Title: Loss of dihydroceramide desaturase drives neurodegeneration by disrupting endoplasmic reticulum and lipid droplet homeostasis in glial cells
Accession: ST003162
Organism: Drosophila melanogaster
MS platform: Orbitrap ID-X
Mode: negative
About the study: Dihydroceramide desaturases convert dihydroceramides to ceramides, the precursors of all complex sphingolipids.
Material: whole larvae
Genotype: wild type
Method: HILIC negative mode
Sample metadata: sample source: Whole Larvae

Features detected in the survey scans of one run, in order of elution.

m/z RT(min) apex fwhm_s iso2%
113.036 11.40 2.4e4 13 -
93.002 11.41 3.3e4 4 -
100.986 11.41 2.0e4 3 -
112.052 11.43 4.2e4 11 -
130.041 11.43 1.3e4 6 -
82.030 11.45 2.0e4 2 -
82.030 11.46 2.3e4 14 -
112.052 11.47 4.3e4 6 -
135.045 11.47 3.9e4 11 -
98.025 11.47 3.9e4 55 -
93.001 11.47 3.5e4 11 -
119.025 11.47 3.3e4 7 -
116.072 11.47 2.4e4 97 -
74.025 11.48 3.3e4 3 -
91.022 11.49 1.2e5 10 -
128.035 11.49 1.1e5 14 -
100.986 11.50 2.1e4 6 -
91.022 11.51 1.1e5 3 -
196.939 11.51 3.9e4 20 -
350.920 11.51 1.2e4 33 -
178.051 11.52 9.5e4 8 -
103.040 11.52 3.6e4 15 -
112.986 11.52 1.8e4 27 -
118.051 11.52 1.5e4 54 -
133.014 11.56 1.2e5 3 -
341.108 11.56 9.6e4 3 -
191.020 11.56 9.3e4 3 -
147.030 11.56 3.0e4 3 -
119.025 11.57 3.2e4 4 -
92.025 11.58 2.0e4 26 -
130.041 11.58 1.2e4 7 -
128.035 11.59 1.1e5 18 -
178.051 11.59 9.0e4 7 -
87.009 11.59 1.5e4 52 -
112.052 11.60 4.3e4 11 -
90.010 11.60 3.4e4 21 -
94.981 11.62 1.8e5 8 -
91.022 11.62 1.2e5 4 -
88.040 11.62 9.4e4 3 -
74.025 11.62 3.4e4 42 -
82.030 11.63 2.2e4 4 -
103.040 11.64 3.4e4 9 -
94.981 11.65 1.8e5 4 -
91.030 11.65 4.5e4 13 -
119.025 11.65 3.0e4 4 -
100.986 11.65 2.2e4 4 -
94.013 11.66 1.4e4 28 -
96.960 11.67 1.6e4 6 -
116.035 11.67 1.5e4 13 -
178.051 11.68 9.1e4 4 -
133.014 11.68 7.1e4 3 -
135.045 11.68 4.1e4 6 -
119.025 11.68 3.1e4 3 -
147.030 11.68 1.5e4 6 -
341.108 11.68 1.4e4 3 -
94.981 11.71 1.8e5 10 -
91.022 11.71 1.1e5 3 -
99.020 11.73 6.5e4 4 -
88.040 11.74 9.9e4 17 -
93.001 11.74 3.6e4 10 -
94.981 11.75 1.8e5 4 -
91.022 11.75 1.2e5 3 -
178.051 11.75 9.5e4 3 -
135.045 11.75 4.0e4 6 -
113.036 11.75 2.4e4 6 -
82.030 11.75 2.2e4 4 -
112.986 11.75 1.8e4 52 -
103.040 11.76 3.6e4 5 -
82.030 11.81 2.2e4 5 -
121.041 11.81 2.2e4 40 -
91.022 11.82 1.2e5 5 -
119.025 11.82 3.3e4 9 -
134.047 11.82 2.1e4 107 -
157.052 11.82 1.9e4 12 -
112.052 11.83 4.4e4 8 -
166.957 11.83 2.5e4 4 -
100.986 11.84 1.3e5 4 -
141.021 11.85 4.2e4 13 -
98.025 11.85 3.5e4 4 -
97.041 11.86 3.9e4 3 -
94.981 11.89 1.6e5 3 -
228.932 11.90 1.8e5 3 -
196.939 11.90 1.0e5 8 -
196.939 11.94 1.0e5 3 -
98.025 11.94 3.3e4 3 -
218.921 11.94 2.0e4 13 -
128.035 11.96 9.5e4 8 -
258.913 11.96 3.6e4 12 -
119.025 11.96 2.6e4 23 -
135.045 11.97 4.3e4 41 -
114.056 11.98 5.0e4 22 -
184.968 11.98 5.6e4 3 -
98.025 11.99 3.1e4 10 -
167.961 11.99 2.8e4 14 -
227.948 11.99 1.7e4 10 -
930.690 11.99 1.2e4 3 -
310.935 12.00 1.0e5 8 -
506.832 12.00 9.5e4 3 4
202.953 12.00 7.3e4 11 -
612.796 12.00 6.8e4 4 -
112.052 12.00 4.0e4 19 -
416.899 12.00 3.9e4 7 -
546.827 12.00 3.8e4 7 -
244.963 12.00 3.4e4 10 -
482.870 12.00 2.2e4 4 -
718.761 12.00 1.9e4 4 -
314.900 12.00 1.8e4 7 -
359.890 12.00 1.8e4 8 -
230.936 12.00 1.7e4 9 -
440.861 12.01 1.5e5 7 -
347.885 12.01 1.2e5 6 -
91.022 12.01 1.2e5 15 -
367.881 12.01 1.0e5 7 -
88.041 12.01 8.2e4 2 -
376.906 12.01 5.1e4 8 -
96.988 12.01 4.3e4 16 -
203.987 12.01 2.5e4 11 -
269.959 12.01 2.4e4 9 -
482.872 12.01 1.9e4 8 -
277.925 12.01 1.9e4 8 -
145.979 12.01 1.5e4 14 -
368.383 12.01 1.3e4 2 -
94.981 12.02 1.9e5 24 -
612.799 12.02 6.7e4 5 -
824.728 12.02 3.1e4 7 -
718.764 12.02 1.6e4 6 -
76.970 12.03 1.5e4 20 -
98.022 12.03 1.8e4 16 -
140.978 12.04 4.9e4 11 -
546.823 12.04 2.4e4 9 -
840.699 12.04 1.8e4 4 -
190.955 12.04 1.5e4 12 -
270.943 12.05 1.4e5 9 -
506.833 12.05 6.2e4 7 -
408.854 12.05 5.4e4 6 -
83.025 12.05 4.1e4 2 -
171.960 12.05 3.0e4 10 -
293.920 12.05 2.8e4 8 -
138.999 12.05 2.5e4 13 -
141.017 12.05 2.0e4 11 -
168.962 12.05 1.7e4 12 -
202.071 12.05 1.6e4 7 -
237.932 12.05 1.5e4 11 -
178.934 12.06 1.4e5 3 -
187.955 12.06 4.8e4 11 -
375.868 12.06 4.7e4 4 -
147.963 12.06 4.1e4 13 -
91.030 12.06 3.8e4 19 -
163.994 12.06 3.6e4 12 -
253.927 12.06 2.4e4 8 -
824.728 12.06 1.6e4 2 -
184.968 12.07 1.0e5 9 -
355.872 12.07 6.8e4 5 -
142.996 12.07 4.8e4 12 -
99.020 12.07 4.7e4 4 -
628.773 12.07 3.6e4 5 -
272.922 12.07 3.2e4 9 -
141.021 12.07 3.0e4 7 -
498.845 12.07 1.4e4 3 -
181.009 12.07 1.2e4 13 -
456.834 12.07 8.0e4 4 -
522.806 12.07 4.8e4 5 -
562.799 12.07 3.4e4 3 -
392.880 12.07 3.1e4 7 -
538.779 12.07 2.3e4 11 -
644.742 12.07 2.3e4 4 -
432.874 12.07 2.1e4 7 -
383.855 12.07 1.7e4 5 -
150.962 12.07 1.6e4 10 -
352.867 12.07 1.5e4 7 -
734.738 12.07 1.4e4 2 -
750.712 12.07 1.4e4 6 -
840.702 12.08 1.8e4 5 -
856.676 12.08 1.7e4 6 -
766.680 12.08 1.3e4 3 -
562.801 12.10 1.8e4 3 -
99.006 12.10 8.4e4 12 -
456.835 12.10 6.4e4 4 -
72.970 12.10 5.8e4 3 -
363.859 12.10 5.0e4 6 -
376.907 12.10 2.5e4 4 -
375.869 12.10 2.2e4 3 -
383.856 12.10 2.1e4 3 -
506.834 12.10 2.0e4 3 -
498.847 12.10 1.7e4 4 -
488.781 12.10 1.7e4 2 -
202.072 12.10 1.6e4 4 -
125.981 12.10 1.5e4 14 -
371.847 12.11 2.2e4 2 -
245.909 12.11 1.2e4 10 -
116.961 12.12 1.8e4 3 -
578.774 12.12 1.8e4 9 -
72.970 12.13 7.6e4 3 -
284.898 12.13 4.9e4 10 -
326.908 12.13 4.8e4 10 -
472.809 12.13 4.4e4 8 -
538.783 12.13 3.9e4 6 -
424.828 12.13 3.2e4 10 -
173.488 12.13 1.7e4 11 -
660.721 12.13 1.7e4 8 -
269.901 12.13 1.5e4 11 -
448.848 12.13 1.5e4 8 -
379.833 12.13 1.3e4 8 -
309.893 12.13 1.3e4 10 -
202.079 12.14 1.6e5 20 -
366.843 12.14 1.6e5 8 -
432.816 12.14 1.4e5 7 -
286.916 12.14 6.9e4 11 -
472.806 12.14 4.8e4 6 -
246.904 12.14 4.3e4 11 -
392.881 12.14 2.8e4 7 -
371.846 12.14 2.7e4 6 -
288.896 12.14 2.5e4 11 -
554.751 12.14 2.4e4 5 -
368.841 12.14 2.0e4 9 -
644.747 12.14 1.9e4 5 -
594.749 12.14 1.8e4 8 -
578.769 12.14 1.7e4 7 -
464.762 12.14 1.7e4 3 -
434.813 12.14 1.3e4 8 -
266.914 12.14 1.2e4 4 -
514.816 12.14 1.2e4 8 -
128.035 12.18 8.5e4 3 -
118.958 12.18 7.9e4 3 -
220.945 12.18 7.7e4 12 -
156.946 12.18 5.8e4 7 -
184.929 12.18 5.1e4 13 -
158.970 12.18 3.5e4 16 -
554.755 12.18 2.9e4 8 -
92.025 12.18 1.8e4 42 -
173.489 12.18 1.6e4 5 -
594.743 12.18 1.3e4 4 -
203.929 12.18 1.3e4 12 -
163.937 12.18 1.5e4 13 -
140.940 12.19 2.8e4 8 -
488.784 12.19 2.7e4 5 -
424.830 12.19 2.0e4 6 -
282.888 12.19 1.3e4 7 -
342.825 12.20 1.6e5 10 17
180.952 12.20 1.2e5 15 -
382.817 12.20 1.1e5 5 19
448.790 12.20 8.4e4 8 16
262.878 12.20 4.9e4 11 -
302.890 12.20 4.5e4 11 -
464.764 12.20 4.1e4 3 -
342.882 12.20 3.4e4 8 -
488.782 12.20 3.3e4 7 -
304.869 12.20 2.7e4 10 -
440.804 12.20 2.3e4 6 -
504.757 12.20 1.6e4 5 -
358.856 12.20 1.5e4 10 -
274.887 12.20 1.4e4 14 -
183.935 12.20 1.4e4 14 -
222.885 12.21 7.9e4 12 -
570.729 12.21 2.1e4 6 -
440.801 12.21 1.7e4 11 -
466.762 12.21 1.3e4 3 -
196.906 12.21 1.3e4 11 -
586.704 12.21 1.2e4 9 -
480.736 12.22 1.2e4 4 -
236.861 12.23 1.9e5 4 -
118.958 12.23 9.0e4 6 -
72.970 12.24 1.4e5 16 -
114.980 12.24 4.9e4 16 -
162.947 12.24 4.8e4 16 -
140.940 12.25 2.3e4 10 -
198.905 12.27 2.0e5 13 13
276.854 12.27 1.8e5 11 19
398.792 12.27 4.0e4 10 -
320.843 12.27 2.2e4 11 -
196.926 12.27 2.2e4 13 -
234.895 12.27 1.2e4 16 -
194.908 12.27 9.2e4 14 -
95.986 12.27 5.1e4 9 -
358.799 12.27 5.1e4 10 -
238.859 12.27 4.7e4 10 -
464.764 12.27 4.0e4 7 -
112.052 12.27 3.9e4 14 -
480.739 12.27 1.8e4 5 -
318.864 12.27 1.7e4 11 -
360.797 12.27 1.3e4 9 -
139.976 12.27 1.2e4 14 -
128.035 12.29 8.5e4 13 -
292.828 12.30 2.5e4 10 -
117.963 12.30 1.4e4 17 -
154.915 12.31 7.0e4 14 -
88.041 12.32 7.0e4 3 -
141.021 12.32 3.4e4 9 -
99.007 12.32 1.9e4 4 -
91.022 12.33 1.0e5 9 -
118.958 12.33 7.9e4 6 -
86.975 12.33 1.3e4 57 -
156.946 12.34 8.7e4 8 -
178.934 12.34 8.2e4 6 -
212.913 12.35 4.7e4 24 -
123.902 12.36 2.2e4 37 -
118.958 12.39 4.9e4 7 -
94.981 12.40 1.2e5 2 -
156.946 12.40 9.9e4 5 -
100.986 12.41 1.8e5 4 -
98.025 12.42 2.7e4 4 -
94.981 12.44 1.1e5 3 -
157.052 12.44 1.5e4 3 -
141.021 12.46 3.1e4 4 -
182.931 12.49 8.9e4 6 -
196.939 12.49 5.1e4 4 -
112.052 12.49 3.6e4 3 -
100.986 12.50 1.6e5 12 -
94.981 12.53 1.4e5 6 -
97.041 12.54 3.4e4 3 -
94.981 12.55 1.3e5 3 -
128.035 12.56 8.6e4 8 -
196.939 12.56 5.6e4 6 -
156.946 12.57 1.5e5 9 -
91.030 12.57 3.8e4 15 -
121.041 12.57 2.1e4 15 -
94.981 12.58 1.5e5 4 -
82.030 12.58 1.9e4 16 -
112.052 12.59 4.1e4 11 -
93.002 12.59 3.1e4 4 -
97.041 12.60 3.5e4 4 -
103.040 12.60 3.4e4 8 -
98.025 12.60 2.9e4 4 -
157.052 12.60 1.7e4 9 -
100.986 12.62 1.4e5 3 -
119.025 12.62 3.0e4 4 -
94.981 12.63 1.5e5 5 -
91.030 12.63 3.8e4 4 -
82.030 12.63 2.1e4 3 -
160.949 12.65 6.8e4 5 -
196.939 12.65 5.4e4 5 -
156.946 12.66 1.5e5 7 -
128.035 12.66 8.8e4 18 -
119.025 12.68 2.7e4 4 -
74.025 12.68 2.7e4 13 -
112.986 12.69 1.5e4 11 -
72.970 12.71 1.9e4 6 -
178.051 12.72 8.3e4 13 -
112.052 12.72 4.1e4 7 -
103.040 12.72 3.7e4 9 -
119.025 12.72 3.1e4 4 -
157.052 12.72 1.8e4 8 -
94.981 12.73 1.6e5 3 -
135.045 12.73 3.8e4 7 -
156.946 12.76 1.6e5 4 -
116.960 12.76 1.2e5 3 -
121.041 12.76 2.2e4 8 -
103.040 12.77 3.5e4 4 -
92.025 12.77 2.0e4 16 -
113.036 12.78 2.5e4 17 -
135.045 12.79 4.0e4 4 -
82.030 12.79 2.3e4 6 -
157.052 12.79 1.7e4 3 -
178.051 12.80 8.6e4 5 -
119.025 12.80 3.4e4 8 -
94.981 12.81 1.6e5 6 -
103.040 12.83 3.5e4 4 -
116.960 12.84 9.0e4 3 -
178.051 12.84 8.3e4 4 -
135.045 12.85 4.1e4 5 -
157.052 12.85 2.0e4 5 -
92.025 12.85 1.7e4 4 -
101.024 12.89 1.9e4 16 -
94.981 12.90 1.7e5 2 -
121.041 12.90 2.3e4 10 -
114.936 12.90 1.2e4 82 -
91.022 12.91 1.2e5 4 -
82.030 12.92 2.4e4 11 -
91.022 12.93 1.3e5 4 -
112.052 12.93 4.2e4 4 -
119.025 12.93 3.1e4 3 -
156.946 12.94 1.8e5 11 -
88.040 12.96 8.3e4 3 -
94.981 12.97 1.7e5 11 -
135.045 12.97 3.9e4 8 -
90.010 12.97 3.3e4 74 -
121.041 12.97 2.2e4 4 -
112.052 12.98 4.3e4 5 -
113.036 12.98 2.5e4 3 -
91.030 13.01 4.5e4 26 -
119.025 13.01 3.1e4 4 -
113.036 13.01 2.5e4 3 -
92.025 13.01 2.0e4 9 -
112.986 13.01 1.7e4 29 -
116.960 13.02 4.6e4 4 -
103.040 13.02 3.6e4 4 -
128.035 13.03 9.3e4 14 -
116.025 13.03 1.4e4 43 -
105.936 13.03 1.2e4 86 -
91.022 13.04 1.3e5 4 -
178.051 13.04 9.1e4 15 -
196.939 13.04 3.5e4 8 -
121.041 13.04 2.2e4 5 -
94.981 13.06 1.8e5 8 -
141.021 13.06 4.2e4 20 -
135.045 13.06 4.0e4 2 -
113.036 13.06 2.5e4 6 -
119.025 13.07 3.2e4 6 -
116.960 13.07 2.8e4 10 -
157.052 13.07 2.0e4 11 -
